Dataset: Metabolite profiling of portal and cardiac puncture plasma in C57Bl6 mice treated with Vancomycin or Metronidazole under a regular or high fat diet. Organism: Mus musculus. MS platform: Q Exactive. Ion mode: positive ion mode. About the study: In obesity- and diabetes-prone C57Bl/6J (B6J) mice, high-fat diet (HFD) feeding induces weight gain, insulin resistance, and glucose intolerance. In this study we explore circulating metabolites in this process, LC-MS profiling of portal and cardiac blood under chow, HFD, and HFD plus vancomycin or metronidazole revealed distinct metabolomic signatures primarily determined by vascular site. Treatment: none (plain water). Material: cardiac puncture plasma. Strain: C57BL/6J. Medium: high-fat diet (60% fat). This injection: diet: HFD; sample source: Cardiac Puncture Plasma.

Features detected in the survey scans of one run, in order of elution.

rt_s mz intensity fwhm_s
285 160.038 4.0e5 8
285 157.027 1.9e6 3
285 259.073 4.7e5 7
285 218.047 1.2e6 2
285 240.150 5.2e5 4
286 160.033 1.4e6 3
286 159.978 9.8e5 5
286 168.064 1.4e6 3
286 284.204 1.1e6 7
287 74.096 2.3e6 3
287 533.237 4.8e5 3
287 161.026 9.1e5 3
287 159.919 3.8e5 3
288 101.003 2.3e6 7
288 256.173 1.2e6 8
288 391.098 1.2e6 7
289 383.112 1.0e6 1
289 639.926 9.3e5 6
289 263.072 5.1e5 5
289 616.171 1.1e6 2
289 158.041 4.8e5 7
289 151.061 3.5e5 9
290 159.919 2.9e5 2
291 83.016 4.3e5 6
291 639.915 8.4e5 3
291 198.184 3.0e5 2
292 162.075 1.1e6 1
292 408.268 3.6e5 3
292 616.171 7.3e5 2
292 160.037 2.8e5 2
293 335.003 2.9e5 4
293 160.030 8.2e5 1
293 159.919 2.9e5 2
293 300.199 2.7e5 4
294 138.042 1.8e6 9
294 410.048 5.0e5 3
294 533.260 2.2e5 3
295 199.099 1.9e6 9
295 273.082 8.0e5 4
295 159.979 4.8e5 2
295 295.064 6.7e5 3
295 175.001 4.1e5 3
296 181.089 7.7e5 9
296 137.053 2.0e5 2
297 272.094 3.3e5 2
297 408.270 1.7e5 4
297 533.323 1.2e6 3
297 386.143 4.9e5 2
297 480.275 1.9e5 3
297 498.285 2.9e5 2
297 462.264 1.8e5 2
297 200.100 5.1e5 2
297 144.065 4.8e5 2
297 290.073 3.1e5 3
297 639.933 3.1e5 3
298 516.296 2.8e5 2
298 109.028 3.5e5 2
298 159.981 3.0e5 2
298 163.059 1.8e6 10
298 137.041 6.9e5 3
298 366.098 6.6e5 4
298 270.083 3.9e5 2
298 259.102 3.5e5 2
298 221.062 2.9e5 1
298 146.052 2.8e5 2
298 639.921 2.5e5 3
298 271.090 1.9e6 7
298 137.039 8.1e5 3
298 175.047 2.8e5 1
298 534.325 2.3e5 3
299 244.077 1.3e6 4
299 204.085 2.5e5 5
299 136.038 1.2e6 2
299 219.025 3.8e5 2
299 85.028 2.1e6 11
299 127.038 1.6e6 8
299 97.028 1.2e6 8
299 360.147 7.7e5 2
299 365.103 4.8e5 2
299 177.065 4.0e5 1
299 126.021 3.6e5 1
300 136.038 1.4e6 3
300 651.529 5.6e5 2
300 344.079 5.2e5 3
300 325.110 2.8e5 2
300 275.991 2.8e5 3
301 140.999 4.3e5 20
301 360.162 1.8e5 4
301 625.513 1.3e6 4
301 583.319 2.7e5 2
302 623.497 2.3e5 3
302 617.174 1.8e5 3
302 159.980 1.7e5 2
302 81.025 1.1e6 4
302 580.411 2.1e5 4
302 613.514 1.8e5 3
302 227.149 5.2e5 4
303 599.499 2.4e6 3
303 147.076 1.7e5 3
303 391.281 2.8e5 71
